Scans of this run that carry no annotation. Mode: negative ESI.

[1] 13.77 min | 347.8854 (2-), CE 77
m/z = 56.9955 59.9850 78.9589 80.0116 188.9389 206.9495 294.9030 312.9142 356.9036 400.8667
RA = 0.379 1.000 0.038 0.036 0.632 0.415 0.164 0.115 0.068 0.155

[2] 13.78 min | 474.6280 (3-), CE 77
m/z = 114.9360 116.9339 125.8996 188.9394 206.9494 214.8323 214.8512 216.9664 400.8665 506.8342
RA = 1.000 0.574 0.161 0.217 0.163 0.134 0.112 0.108 0.300 0.124

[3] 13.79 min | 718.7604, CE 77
m/z = 56.9955 59.9851 78.9589 92.0674 188.9391 206.9492 294.9026 370.8707 400.8676 506.8280
RA = 0.453 1.000 0.251 0.286 0.113 0.070 0.099 0.311 0.170 0.096

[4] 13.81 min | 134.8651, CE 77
m/z = 72.9930 75.0086 76.9698 92.0684 134.8651
RA = 0.005 0.031 0.013 0.005 1.000

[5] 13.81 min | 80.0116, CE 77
m/z = 65.3987 67.9073
RA = 0.900 1.000

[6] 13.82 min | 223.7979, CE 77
m/z = 81.0345 83.0500 92.0687 123.9018 124.9054 125.8995 134.8651 223.7979
RA = 0.028 0.065 0.023 1.000 0.020 0.949 0.031 0.078

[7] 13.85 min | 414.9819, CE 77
m/z = 51.7400 53.6460 70.3837 71.0137 87.0086 90.4221 92.0682 202.3316 226.4749 247.5578
RA = 0.192 0.194 0.229 0.936 0.306 0.245 1.000 0.247 0.211 0.220

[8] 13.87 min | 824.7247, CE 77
m/z = 59.9851 80.0117 92.0642 92.0704 188.9390 294.9032 312.9137 400.8677 506.8322 612.7932
RA = 1.000 0.086 0.093 0.089 0.143 0.206 0.162 0.373 0.135 0.112

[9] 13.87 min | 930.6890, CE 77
m/z = 78.9589 188.9393 206.9494 294.9030 312.9136 370.8732 400.8669 401.8682 564.7914 612.7933
RA = 0.086 0.842 0.449 0.171 0.148 0.093 1.000 0.096 0.144 0.212

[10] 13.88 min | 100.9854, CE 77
m/z = 56.9955 60.9929 80.0117
RA = 1.000 0.809 0.090

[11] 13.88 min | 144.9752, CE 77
m/z = 56.9955 60.9519 60.9929 80.0118 92.0667 99.9254 100.9853 101.0606 127.9207
RA = 1.000 0.023 0.528 0.068 0.041 0.080 0.071 0.537 0.030

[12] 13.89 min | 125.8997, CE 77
m/z = 78.9590 92.0650 92.0700 125.8995
RA = 0.017 0.006 0.006 1.000

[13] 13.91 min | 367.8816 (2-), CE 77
m/z = 56.9955 59.9850 80.0117 188.9390 206.9495 250.9386 294.9027 312.9141 356.9033 400.8672
RA = 0.413 1.000 0.038 0.608 0.393 0.060 0.243 0.175 0.099 0.229

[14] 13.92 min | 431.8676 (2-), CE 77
m/z = 92.0678 152.8980 161.0349 188.9390 206.9503 261.7009 294.9030 312.9130 356.9050 400.8668
RA = 0.519 0.131 0.128 1.000 0.582 0.132 0.542 0.432 0.175 0.774

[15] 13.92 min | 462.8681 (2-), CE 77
m/z = 80.0116 162.9601 188.9389 206.9498 250.9397 294.9035 312.9139 356.9032 400.8674 604.8210
RA = 0.067 0.028 1.000 0.553 0.062 0.400 0.303 0.199 0.441 0.031

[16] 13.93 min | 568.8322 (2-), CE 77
m/z = 78.9589 92.0674 166.0542 188.9391 206.9496 294.9023 298.9518 312.9127 356.9030 400.8668
RA = 0.107 0.448 0.063 0.406 0.302 0.325 0.057 0.266 0.104 1.000

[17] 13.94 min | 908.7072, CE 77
m/z = 78.9591 188.8184 188.9390 206.9500 294.9023 312.9158 370.8693 400.8666 612.7925 633.4730
RA = 0.255 0.125 0.448 0.317 0.160 0.130 0.142 1.000 0.127 0.128

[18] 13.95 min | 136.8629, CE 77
m/z = 92.0694 96.9354 122.0867 136.8625
RA = 0.012 0.009 0.006 1.000

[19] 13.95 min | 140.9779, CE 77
m/z = 56.9955 59.9851 60.9929 80.0116 92.0700 96.9880 97.9310 114.9375 122.9672 140.9778
RA = 1.000 0.770 0.412 0.060 0.021 0.022 0.024 0.027 0.073 0.065

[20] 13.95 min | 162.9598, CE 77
m/z = 56.9955 59.9850 61.9881 80.0116 96.9882 122.9673 140.9779
RA = 0.775 1.000 0.029 0.073 0.020 0.307 0.219

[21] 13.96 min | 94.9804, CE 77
m/z = 59.9670 75.9621 76.9699 77.9694 94.9804
RA = 0.039 0.064 1.000 0.055 0.462

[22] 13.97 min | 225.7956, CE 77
m/z = 78.9589 81.0344 83.0500 123.9018 125.8995 126.9034 127.8971 225.7953
RA = 0.076 0.029 0.052 0.250 1.000 0.024 0.252 0.055

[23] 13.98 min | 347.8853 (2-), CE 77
m/z = 56.9955 59.9851 80.0117 92.0694 188.9390 206.9496 294.9033 312.9139 356.9029 400.8658
RA = 0.373 1.000 0.042 0.038 0.615 0.368 0.154 0.130 0.048 0.142

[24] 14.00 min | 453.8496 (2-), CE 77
m/z = 143.2283 188.9390 206.9494 294.9032 312.9148 356.9035 400.8664 465.6375 577.7070 598.2921
RA = 0.176 1.000 0.667 0.491 0.291 0.246 0.850 0.179 0.167 0.206

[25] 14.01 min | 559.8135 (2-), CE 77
m/z = 92.0675 114.9356 188.9390 206.9496 294.9022 312.9128 356.9026 400.8684 506.8320 612.7925
RA = 0.751 0.168 0.659 0.460 0.464 0.300 0.178 1.000 0.403 0.182

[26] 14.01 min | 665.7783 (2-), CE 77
m/z = 92.0672 188.9388 206.9494 294.9045 312.9143 400.8672 506.8334 612.7960 718.7606 1321.4080
RA = 0.583 0.472 0.325 0.281 0.215 1.000 0.394 0.276 0.182 0.122

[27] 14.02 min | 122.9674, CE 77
m/z = 56.9955 59.9851
RA = 0.194 1.000

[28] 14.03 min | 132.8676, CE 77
m/z = 92.0669 132.8676
RA = 0.008 1.000

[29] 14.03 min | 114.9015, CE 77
m/z = 92.0651 92.0700 94.9981 97.9312 114.9015
RA = 0.013 0.009 0.008 0.008 1.000

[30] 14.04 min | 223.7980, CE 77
m/z = 81.0343 83.0501 123.9018 124.9051 125.8995 134.8646 223.7976
RA = 0.021 0.033 1.000 0.028 0.882 0.020 0.064

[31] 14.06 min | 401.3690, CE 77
m/z = 56.9955 59.9851 162.9597 188.9390 189.9426 206.9496 250.9393 294.9031 312.9137 356.9033
RA = 0.192 1.000 0.044 0.687 0.027 0.445 0.060 0.189 0.164 0.081

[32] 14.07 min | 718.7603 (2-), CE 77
m/z = 188.9392 206.9496 294.9030 312.9136 356.9029 400.8670 401.8704 506.8315 507.8352 612.7959
RA = 0.345 0.174 0.311 0.223 0.114 1.000 0.072 0.669 0.066 0.520

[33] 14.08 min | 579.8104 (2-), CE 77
m/z = 92.0675 188.9391 206.9500 294.9034 312.9143 400.8670 506.8324 612.7928 717.8262 718.7601
RA = 0.591 0.479 0.424 0.376 0.278 1.000 0.429 0.274 0.099 0.099

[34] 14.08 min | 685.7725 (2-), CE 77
m/z = 188.9390 206.9496 294.9034 312.9142 356.9012 400.8663 506.8299 559.8142 612.7925 718.7612
RA = 0.718 0.419 0.304 0.141 0.115 1.000 0.265 0.155 0.363 0.206

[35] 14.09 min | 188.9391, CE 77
m/z = 56.9955 59.9851 80.0116 114.9646 188.9390
RA = 0.279 1.000 0.022 0.021 0.127

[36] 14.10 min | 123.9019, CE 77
m/z = 56.9956 59.9851 123.9018
RA = 0.213 1.000 0.574

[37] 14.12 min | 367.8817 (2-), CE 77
m/z = 56.9955 59.9851 80.0117 188.9390 206.9497 250.9396 294.9034 312.9138 356.9034 400.8670
RA = 0.426 1.000 0.037 0.579 0.356 0.034 0.221 0.204 0.069 0.245

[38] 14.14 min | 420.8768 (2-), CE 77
m/z = 59.9851 60.9929 188.9389 206.9501 250.9410 294.9033 312.9141 356.9029 400.8673 777.6591
RA = 1.000 0.078 0.555 0.368 0.064 0.200 0.216 0.080 0.411 0.062

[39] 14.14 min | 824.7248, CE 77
m/z = 59.9851 80.0115 92.0651 188.9389 206.9492 294.9034 312.9140 400.8667 506.8302 612.7963
RA = 1.000 0.076 0.101 0.186 0.086 0.299 0.211 0.558 0.183 0.130

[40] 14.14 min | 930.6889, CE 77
m/z = 92.0664 114.9647 188.9390 206.9498 294.9035 312.9136 400.8671 506.8292 612.7942 718.7650
RA = 0.117 0.070 0.847 0.429 0.190 0.095 1.000 0.111 0.216 0.106

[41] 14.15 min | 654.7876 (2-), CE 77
m/z = 92.0673 188.9388 206.9497 294.9023 312.9134 400.8682 401.8705 506.8332 612.7944 613.8013
RA = 0.809 0.458 0.391 0.291 0.155 1.000 0.179 0.381 0.289 0.107

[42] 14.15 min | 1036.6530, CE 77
m/z = 92.0673 188.9393 206.9495 400.8674 412.7499 506.8318 612.7961 639.5533 716.5073 767.9402
RA = 0.407 1.000 0.648 0.579 0.072 0.153 0.105 0.078 0.075 0.083

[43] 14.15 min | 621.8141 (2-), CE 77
m/z = 188.9388 206.9496 294.9026 400.8665 409.7289 506.8311 612.7951 722.7872 968.6035 1018.4602
RA = 0.775 0.515 0.217 1.000 0.144 0.485 0.307 0.159 0.165 0.162

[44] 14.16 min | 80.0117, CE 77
m/z = 58.1272
RA = 1.000

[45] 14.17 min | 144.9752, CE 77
m/z = 56.9956 59.9851 60.9929 80.0117 96.9940 100.9854 101.0606
RA = 1.000 0.029 0.549 0.080 0.030 0.052 0.232

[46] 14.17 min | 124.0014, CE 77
m/z = 56.9956 59.9850 92.0694
RA = 0.163 1.000 0.025

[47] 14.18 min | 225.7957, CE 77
m/z = 81.0345 83.0500 123.9018 125.8995 127.8971 225.7958
RA = 0.044 0.106 0.247 1.000 0.237 0.053

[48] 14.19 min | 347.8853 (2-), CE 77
m/z = 56.9955 59.9850 80.0115 162.9600 188.9391 206.9494 294.9029 312.9143 356.9034 400.8673
RA = 0.366 1.000 0.039 0.034 0.714 0.381 0.190 0.135 0.039 0.141

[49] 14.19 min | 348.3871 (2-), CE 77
m/z = 56.9955 59.9851 162.9590 188.9391 206.9496 250.9384 294.9032 312.9135 356.9029 400.8680
RA = 0.362 1.000 0.041 0.639 0.343 0.031 0.181 0.127 0.031 0.137

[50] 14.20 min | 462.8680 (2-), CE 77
m/z = 80.0117 114.9648 162.9600 188.9391 206.9497 250.9385 294.9034 312.9137 356.9039 400.8674
RA = 0.062 0.065 0.058 1.000 0.588 0.077 0.535 0.417 0.241 0.616

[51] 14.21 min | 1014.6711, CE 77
m/z = 92.0700 162.9599 188.9391 206.9497 250.9379 400.8665 506.8290 612.7946 718.7631 824.7231
RA = 0.081 0.069 1.000 0.608 0.058 0.579 0.175 0.068 0.083 0.068

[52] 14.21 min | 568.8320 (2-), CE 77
m/z = 92.0691 162.9598 188.9388 206.9494 294.9026 312.9140 356.9030 400.8671 401.8696 506.8321
RA = 0.187 0.039 0.349 0.257 0.278 0.273 0.094 1.000 0.044 0.091

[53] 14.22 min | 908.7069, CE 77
m/z = 80.0115 92.0631 92.0692 188.9390 206.9498 294.9023 312.9131 400.8676 506.8324 612.7932
RA = 0.102 0.145 0.420 1.000 0.430 0.184 0.118 0.933 0.104 0.207

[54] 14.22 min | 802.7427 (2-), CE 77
m/z = 188.9394 206.9489 312.9139 400.8671 506.8344 612.7963 665.7764 718.7599 988.8754 1056.4938
RA = 0.297 0.203 0.070 1.000 0.306 0.642 0.075 0.317 0.061 0.063

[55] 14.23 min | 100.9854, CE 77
m/z = 56.9955 60.9929 80.0115 93.3335
RA = 1.000 0.902 0.093 0.025

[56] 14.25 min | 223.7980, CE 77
m/z = 81.0344 83.0501 123.9018 125.8995 134.8649 223.7979
RA = 0.034 0.054 1.000 0.955 0.032 0.071

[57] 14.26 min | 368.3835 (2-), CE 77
m/z = 56.9955 59.9851 92.0664 188.9390 206.9496 250.9393 294.9029 312.9138 356.9044 400.8672
RA = 0.425 1.000 0.043 0.654 0.367 0.044 0.276 0.213 0.077 0.242

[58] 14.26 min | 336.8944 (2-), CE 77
m/z = 56.9955 59.9851 60.9884 60.9929 188.9391 189.9422 190.9433 206.9494 294.9033 400.8675
RA = 0.468 1.000 0.171 0.173 0.479 0.224 0.182 0.329 0.142 0.169

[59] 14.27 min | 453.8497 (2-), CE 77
m/z = 92.0649 92.0707 188.9390 206.9499 294.9029 312.9130 356.9037 400.8672 426.6324 869.6985
RA = 0.261 0.182 1.000 0.588 0.385 0.417 0.210 0.747 0.136 0.143

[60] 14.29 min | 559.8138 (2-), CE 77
m/z = 92.0631 92.0692 188.9391 206.9496 294.9024 312.9135 356.9040 400.8663 506.8299 612.7979
RA = 0.144 0.410 0.545 0.229 0.394 0.266 0.146 1.000 0.271 0.135

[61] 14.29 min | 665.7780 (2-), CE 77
m/z = 188.9392 206.9495 294.9038 312.9128 356.9052 400.8670 506.8313 612.7952 718.7602 824.7203
RA = 0.826 0.518 0.271 0.202 0.160 1.000 0.530 0.402 0.205 0.131

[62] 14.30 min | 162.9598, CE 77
m/z = 56.9955 59.9851 66.0097 80.0116 100.9851 122.9674 140.9779 162.9591
RA = 0.745 1.000 0.039 0.063 0.023 0.354 0.233 0.026

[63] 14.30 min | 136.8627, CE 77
m/z = 136.8410 136.8625 136.8847
RA = 0.007 1.000 0.005

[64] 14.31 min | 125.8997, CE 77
m/z = 61.9893 125.8996
RA = 0.009 1.000

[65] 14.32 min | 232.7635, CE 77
m/z = 132.8676 134.8651 232.7631
RA = 0.721 1.000 0.020

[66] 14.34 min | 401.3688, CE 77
m/z = 56.9955 59.9851 162.9598 188.9390 206.9496 250.9395 294.9031 312.9138 356.9035
RA = 0.191 1.000 0.045 0.714 0.470 0.057 0.190 0.156 0.078

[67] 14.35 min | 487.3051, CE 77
m/z = 56.9955 59.9851 60.9884 92.0680 188.9388 206.9492 252.9434 312.9129 400.8677 402.8703
RA = 0.307 1.000 0.087 0.289 0.259 0.285 0.172 0.098 0.149 0.132

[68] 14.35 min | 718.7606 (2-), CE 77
m/z = 188.9390 206.9496 294.9033 312.9136 356.9031 400.8671 401.8695 506.8315 507.8349 612.7956
RA = 0.215 0.129 0.317 0.256 0.109 1.000 0.052 0.670 0.053 0.403

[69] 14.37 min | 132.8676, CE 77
m/z = 132.8676
RA = 1.000

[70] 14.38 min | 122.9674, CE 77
m/z = 56.9955 59.9851
RA = 0.187 1.000

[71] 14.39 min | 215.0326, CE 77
m/z = 59.0136 88.0403 89.0243 92.0697 102.9307 114.9356 130.0507 144.0044 152.0434 164.0675
RA = 0.343 0.487 0.434 0.464 0.288 0.400 1.000 0.282 0.639 0.336

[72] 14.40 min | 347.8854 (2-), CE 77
m/z = 56.9955 59.9851 92.0677 162.9596 188.9390 206.9496 294.9033 312.9139 356.9034 400.8661
RA = 0.348 1.000 0.065 0.042 0.608 0.370 0.127 0.115 0.094 0.147

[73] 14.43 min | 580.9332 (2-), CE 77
m/z = 188.9393 206.9494 256.9252 294.9029 312.9131 343.8961 356.9032 362.8896 400.8670 431.9105
RA = 0.685 0.302 0.153 0.477 0.316 0.197 0.328 0.340 1.000 0.149

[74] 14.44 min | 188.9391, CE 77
m/z = 56.9955 59.9851 80.0115 102.0560 114.9647 188.9390
RA = 0.280 1.000 0.023 0.031 0.025 0.133

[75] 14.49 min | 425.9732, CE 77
m/z = 56.9956 59.9851 92.0650 92.9276 94.9250 97.0041 188.9393 206.9498 238.9464 400.8674
RA = 0.293 1.000 0.292 0.260 0.309 0.143 0.334 0.155 0.193 0.236

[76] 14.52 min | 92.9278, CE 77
m/z = 73.7915 92.9278
RA = 0.018 1.000

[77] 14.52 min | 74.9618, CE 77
m/z = 66.8636 68.8294 74.9617
RA = 0.166 0.205 1.000

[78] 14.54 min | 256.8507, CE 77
m/z = 56.9956 59.9850 72.0089 88.0401 92.9278 94.9249 152.0432 188.9391 198.8911 206.9494
RA = 0.023 0.100 0.023 0.027 1.000 0.062 0.024 0.038 0.026 0.041

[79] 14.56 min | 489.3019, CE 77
m/z = 56.9954 59.9851 92.0655 92.9277 94.9248 150.0169 181.9895 188.9390 372.0225 400.8677
RA = 0.479 1.000 0.403 0.523 0.440 0.192 0.207 0.308 0.199 0.316

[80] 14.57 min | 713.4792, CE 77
m/z = 56.9955 59.9851 92.0646 92.0709 92.9277 171.8642 188.9386 493.2664 531.9365 580.7123
RA = 0.825 1.000 0.453 0.226 0.312 0.143 0.338 0.145 0.162 0.189

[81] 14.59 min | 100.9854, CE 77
m/z = 56.9955 60.0090 60.9929 80.0116
RA = 1.000 0.032 0.834 0.078

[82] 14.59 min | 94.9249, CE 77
m/z = 59.9670 75.9622 76.9699 77.9695 94.9248
RA = 0.042 0.056 1.000 0.054 0.397

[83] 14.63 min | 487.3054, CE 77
m/z = 56.9955 59.9850 92.0678 92.9276 94.9249 188.9384 206.9494 240.9437 372.0203 400.8670
RA = 0.486 1.000 0.503 0.787 0.413 0.270 0.254 0.218 0.548 0.275

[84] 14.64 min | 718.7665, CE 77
m/z = 56.9956 59.9851 92.0675 92.9279 94.9247 188.9384 206.9492 294.9027 312.9134 400.8665
RA = 0.452 1.000 0.296 0.154 0.121 0.125 0.122 0.132 0.128 0.295

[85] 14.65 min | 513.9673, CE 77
m/z = 56.9955 59.9851 92.0690 92.9277 94.9248 303.0004 346.9892 394.0028 412.0149 456.0030
RA = 0.554 1.000 0.339 0.655 0.308 0.461 0.182 0.200 0.671 0.196

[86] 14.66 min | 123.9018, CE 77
m/z = 56.9955 59.9851 78.9591 80.0119 89.0243 123.9018
RA = 0.051 0.333 0.030 0.009 0.015 1.000

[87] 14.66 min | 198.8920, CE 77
m/z = 92.9278
RA = 1.000

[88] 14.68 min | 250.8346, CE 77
m/z = 56.9955 59.9850 78.9590 88.0404 92.0665 92.9278 94.9249 152.8836 188.9382
RA = 0.030 0.065 0.022 0.029 0.021 1.000 0.984 0.030 0.022

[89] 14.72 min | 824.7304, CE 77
m/z = 59.9850 78.9590 92.0673 92.9276 94.9249 188.9394 294.9028 312.9138 356.9036 400.8673
RA = 1.000 0.192 0.670 0.760 0.509 0.415 0.157 0.180 0.161 0.532

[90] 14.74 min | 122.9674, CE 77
m/z = 56.9956 59.9850 78.9588 80.0116 93.9394 95.0203 118.1292 122.9675
RA = 0.159 1.000 0.091 0.043 0.024 0.021 0.022 0.027

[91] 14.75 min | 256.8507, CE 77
m/z = 92.9278 94.9249
RA = 1.000 0.031

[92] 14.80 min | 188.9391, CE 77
m/z = 56.9955 59.9851 80.0116 114.9648 188.9391
RA = 0.273 1.000 0.029 0.021 0.127

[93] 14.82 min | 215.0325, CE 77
m/z = 71.0135 89.9526 92.0691 92.9279 94.9251 149.9977
RA = 0.222 0.207 0.329 0.404 1.000 0.192

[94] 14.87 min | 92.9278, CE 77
m/z = 54.2463 59.0904 83.1345 88.6393 90.4933 92.9278
RA = 0.019 0.020 0.024 0.022 0.026 1.000

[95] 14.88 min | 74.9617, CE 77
m/z = 59.2000 61.3004 61.4728 74.9618
RA = 0.147 0.148 0.132 1.000

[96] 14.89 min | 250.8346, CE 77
m/z = 92.0679 92.9278 94.9248 152.8838
RA = 0.041 0.947 1.000 0.024

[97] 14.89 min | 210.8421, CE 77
m/z = 78.9589 92.9278 94.9249
RA = 0.028 1.000 0.977

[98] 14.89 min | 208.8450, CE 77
m/z = 92.9278 168.0279
RA = 1.000 0.036

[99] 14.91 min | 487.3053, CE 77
m/z = 56.9955 59.9850 92.0680 92.9278 94.9248 96.9220 188.9382 198.8912 256.8513 273.9911
RA = 0.207 0.303 0.240 1.000 0.814 0.122 0.101 0.097 0.086 0.066

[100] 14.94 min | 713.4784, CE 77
m/z = 56.9955 59.9851 92.9278 94.9248 96.9222 100.0401 179.9146 304.8542 352.8635 495.9875
RA = 0.326 0.460 1.000 0.769 0.135 0.114 0.095 0.125 0.103 0.095

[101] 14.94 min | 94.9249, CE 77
m/z = 59.9671 69.0559 76.9699 94.9249
RA = 0.025 0.018 0.347 1.000

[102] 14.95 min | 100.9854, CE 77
m/z = 56.9955 60.0089 60.9929 80.0118
RA = 1.000 0.058 0.865 0.069

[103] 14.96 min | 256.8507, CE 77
m/z = 92.9278 94.9250 198.8919
RA = 1.000 0.033 0.027

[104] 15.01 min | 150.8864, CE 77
m/z = 79.9571 92.9277
RA = 0.049 1.000

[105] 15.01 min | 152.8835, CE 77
m/z = 71.0139 92.9278 93.0459 94.9249
RA = 0.021 0.493 0.021 1.000

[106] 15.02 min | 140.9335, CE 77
m/z = 52.8968 56.9956 59.0136 59.9851 60.9928 64.0432
RA = 0.100 0.496 0.541 1.000 0.190 0.083

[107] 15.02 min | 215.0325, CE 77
m/z = 92.0681 92.9279 94.9247 131.1207
RA = 0.597 0.641 1.000 0.242

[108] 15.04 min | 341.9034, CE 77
m/z = 92.0695 92.9277 94.9248 100.0400 116.9720 167.0435 168.0274 225.9853
RA = 0.026 1.000 0.335 0.029 0.028 0.096 0.259 0.058

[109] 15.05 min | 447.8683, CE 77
m/z = 56.9955 59.9850 92.0694 92.9278 94.9248 167.0432 168.0274 273.0077 273.9917 331.9503
RA = 0.123 0.208 0.150 1.000 0.694 0.238 0.516 0.177 0.487 0.147

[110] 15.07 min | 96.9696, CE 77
m/z = 60.9929 72.6586
RA = 1.000 0.054

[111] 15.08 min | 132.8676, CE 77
m/z = 74.9238 74.9618 92.9278 97.9311 111.0538 132.8676
RA = 0.005 0.077 0.229 0.020 0.006 1.000

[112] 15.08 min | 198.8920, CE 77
m/z = 92.9278 162.8387
RA = 1.000 0.025

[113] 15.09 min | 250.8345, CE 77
m/z = 92.0692 92.9278 94.9249 152.8835 167.0439 168.0276
RA = 0.022 0.926 1.000 0.044 0.031 0.080

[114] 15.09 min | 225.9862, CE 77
m/z = 72.0088 98.0246 100.0402 125.8997 127.0511 140.0326 150.0166 167.0435 168.0276 169.0310
RA = 0.033 0.028 0.347 0.061 0.025 0.047 0.049 0.198 1.000 0.057

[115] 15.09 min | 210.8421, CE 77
m/z = 78.9588 92.9278 94.9248
RA = 0.168 0.949 1.000

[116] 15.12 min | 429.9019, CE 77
m/z = 56.9956 59.9851 92.9278 94.9249 96.9219 100.0402 168.0275 198.8913 273.0074 273.9914
RA = 0.112 0.123 1.000 0.374 0.103 0.091 0.486 0.131 0.095 0.348

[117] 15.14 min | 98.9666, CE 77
m/z = 55.4044 58.4644 60.0089 60.9929 75.7649 84.2756 93.8189
RA = 0.052 0.054 0.169 1.000 0.057 0.064 0.057

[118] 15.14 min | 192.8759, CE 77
m/z = 78.9589 92.9278 94.9249
RA = 0.056 0.500 1.000

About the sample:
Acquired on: Thermo Q Exactive Orbitrap
Study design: Ovarian cancer cell lines OVCAR-5 and CaOV3 and their carboplatin-resistant derivatives were compared by untargeted metabolomics to find features of chemoresistance. Media-only controls, extraction blanks and pooled QCs were also run.
Method: MS/MS negative mode
Run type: pooled QC
Sample: chromatography: HILIC; SeQuant ZIC-pHILIC (150 x 4.2 mm, 5 um); material: Cultured cells
Title: Chemoresistant Cancer Cell Lines are Characterized by Migratory, Amino Acid Metabolism, Protein Catabolism and IFN1 Signalling Perturbations
